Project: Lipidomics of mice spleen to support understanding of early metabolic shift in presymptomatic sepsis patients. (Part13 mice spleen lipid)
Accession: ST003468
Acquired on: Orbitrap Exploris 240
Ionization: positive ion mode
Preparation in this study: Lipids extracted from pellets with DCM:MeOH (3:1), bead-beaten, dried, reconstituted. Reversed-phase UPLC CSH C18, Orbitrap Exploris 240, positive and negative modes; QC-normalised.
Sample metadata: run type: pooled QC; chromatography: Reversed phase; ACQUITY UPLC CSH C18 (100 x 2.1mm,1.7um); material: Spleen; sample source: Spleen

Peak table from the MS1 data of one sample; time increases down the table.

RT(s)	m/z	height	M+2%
518	724.528	5.9e5	-
520	743.579	4.8e5	-
521	791.576	5.4e5	-
522	742.575	1.1e6	-
523	1010.216	4.7e6	89
523	996.201	2.7e6	83
523	975.083	1.2e6	88
523	790.572	8.9e5	-
523	982.185	5.0e6	82
523	910.218	3.5e6	76
523	728.266	1.3e6	-
523	939.248	8.2e5	-
523	938.247	7.5e5	-
523	730.266	7.2e5	-
523	883.261	5.1e5	-
524	852.233	2.8e6	66
524	750.543	2.3e6	-
524	1074.287	2.3e6	97
524	875.182	2.2e6	74
524	889.233	6.2e5	-
526	729.267	8.9e5	-
526	894.280	6.2e5	63
526	890.233	4.7e5	-
527	880.261	1.1e6	74
527	910.292	4.8e5	-
530	772.585	3.7e6	14
530	711.566	5.9e5	-
531	760.201	2.1e6	59
531	743.174	5.0e5	62
532	932.623	6.0e5	-
533	766.537	1.5e6	-
534	1148.306	1.3e6	-
534	742.538	1.5e6	-
536	816.588	2.2e6	-
536	800.559	7.0e5	19
536	1125.101	6.3e5	-
536	818.599	5.4e5	-
536	913.199	9.3e5	47
536	969.257	5.1e5	56
537	1146.216	1.8e6	100
537	985.238	8.9e5	-
538	817.591	1.4e6	-
538	984.238	8.8e5	-
538	1127.099	6.3e5	-
538	1089.145	5.0e5	41
538	1160.233	6.8e6	-
538	797.616	2.2e6	-
539	941.229	6.0e5	55
540	1132.201	7.0e6	97
540	1130.185	1.1e6	-
540	1076.228	4.8e5	-
540	746.510	3.3e6	-
540	886.632	2.8e6	-
540	1448.049	1.6e6	44
541	820.621	4.3e6	16
541	798.600	1.0e6	-
541	762.476	1.0e6	-
541	830.462	5.9e5	-
541	768.494	5.9e5	-
541	848.557	5.8e5	-
541	808.480	5.0e5	-
542	832.584	1.9e6	-
542	1074.225	1.2e6	-
542	753.586	1.1e6	-
542	371.240	5.3e5	-
543	984.311	3.2e6	-
543	1100.268	1.7e6	-
543	1072.235	1.5e6	-
543	1086.250	6.3e5	-
544	968.296	2.1e6	86
544	766.573	1.2e6	-
544	954.154	8.1e5	-
544	931.203	6.8e5	-
544	1075.293	1.3e6	-
544	1103.264	1.1e6	-
544	947.179	8.3e5	88
545	955.282	4.1e6	45
545	954.281	4.1e6	-
545	982.312	4.1e6	-
545	985.311	1.8e6	27
545	1073.235	1.4e6	-
545	886.341	1.3e6	62
545	1074.294	1.1e6	-
545	1075.224	7.0e5	-
546	714.250	5.6e6	50
546	911.220	2.9e6	40
546	909.226	2.5e6	-
546	856.583	2.1e6	-
546	1049.201	2.0e6	-
546	802.162	1.7e6	47
546	908.239	1.5e6	-
546	932.199	6.8e5	-
546	933.202	6.6e5	33
546	910.221	3.2e6	-
546	733.613	2.6e6	-
546	801.161	1.8e6	-
546	1101.268	1.7e6	-
546	1076.291	1.3e6	38
546	955.153	9.5e5	50
546	872.556	6.3e5	-
546	933.257	5.7e5	51
547	1458.089	1.3e6	51
548	1104.259	8.2e5	-
548	1047.202	6.6e6	-
549	754.540	2.8e6	-
549	918.524	5.4e5	-
549	804.229	4.8e5	-
550	1484.104	2.2e6	59
550	754.047	1.6e6	-
550	768.551	1.4e6	-
550	807.661	1.3e6	-
550	792.554	1.1e6	-
550	1112.338	9.9e5	-
550	203.081	7.4e5	-
550	886.512	7.1e5	-
550	656.207	6.2e5	-
551	860.615	2.2e6	-
551	818.524	2.1e6	-
551	1120.323	1.2e6	30
551	1490.114	1.0e6	29
551	1146.328	9.8e5	-
551	1147.830	7.9e5	-
551	787.539	6.6e5	-
551	1479.118	5.8e5	-
551	761.535	5.2e5	-
551	745.558	1.8e6	-
551	824.542	1.3e6	-
551	386.762	8.4e5	-
551	1123.332	7.4e5	-
552	757.052	1.6e6	-
552	203.086	1.4e6	-
552	890.529	7.2e5	-
552	1128.815	5.8e5	-
552	1185.307	5.2e5	-
552	747.062	4.9e5	-
552	805.225	4.9e5	-
553	1120.827	1.0e6	-
553	734.705	9.9e5	-
553	1147.333	9.7e5	-
553	769.554	8.4e5	-
553	814.513	4.8e5	-
553	762.544	7.4e5	-
553	893.541	7.3e5	-
553	823.634	5.5e5	-
554	834.498	4.7e5	-
555	839.625	4.9e5	-
555	840.575	6.1e6	18
555	837.618	3.8e6	-
555	792.589	9.2e5	-
555	841.527	5.6e5	-
556	950.247	9.2e5	68
557	594.244	6.2e6	33
557	490.425	6.6e5	-
557	838.625	1.2e6	-
559	1196.825	4.9e5	-
561	1194.818	1.3e6	-
561	821.206	7.0e5	-
561	968.317	4.8e5	-
561	1215.745	6.4e5	68
562	654.211	1.3e6	-
562	862.633	1.1e6	-
563	953.304	9.9e5	-
563	952.303	9.4e5	-
563	822.201	6.9e5	-
563	763.236	6.6e5	-
564	967.318	5.3e5	-
565	761.239	2.0e6	-
565	890.280	9.9e5	-
565	863.637	7.6e5	-
566	760.238	2.4e6	-
566	854.246	5.6e5	-
566	726.543	2.6e6	-
566	764.599	1.4e6	-
566	761.661	7.7e5	-
566	707.580	7.1e5	-
566	944.539	4.7e5	-
567	850.555	8.1e5	-
567	761.516	7.0e5	-
567	780.062	6.6e5	-
567	772.075	6.2e5	-
568	1076.286	1.3e6	-
568	1185.855	6.8e5	-
568	1163.234	1.6e6	-
568	399.770	8.7e5	-
569	700.528	3.7e6	16
569	798.542	3.3e6	-
569	1160.233	2.2e6	-
569	706.574	1.6e6	-
569	757.621	1.5e6	-
569	1074.287	1.1e6	-
569	783.067	1.1e6	-
569	780.561	6.5e5	-
569	778.570	4.8e5	-
570	1133.203	1.6e6	-
570	844.536	1.5e6	-
570	727.546	1.2e6	-
570	1135.197	9.8e5	-
570	703.214	9.4e5	-
570	1077.285	8.8e5	-
570	908.240	8.0e5	-
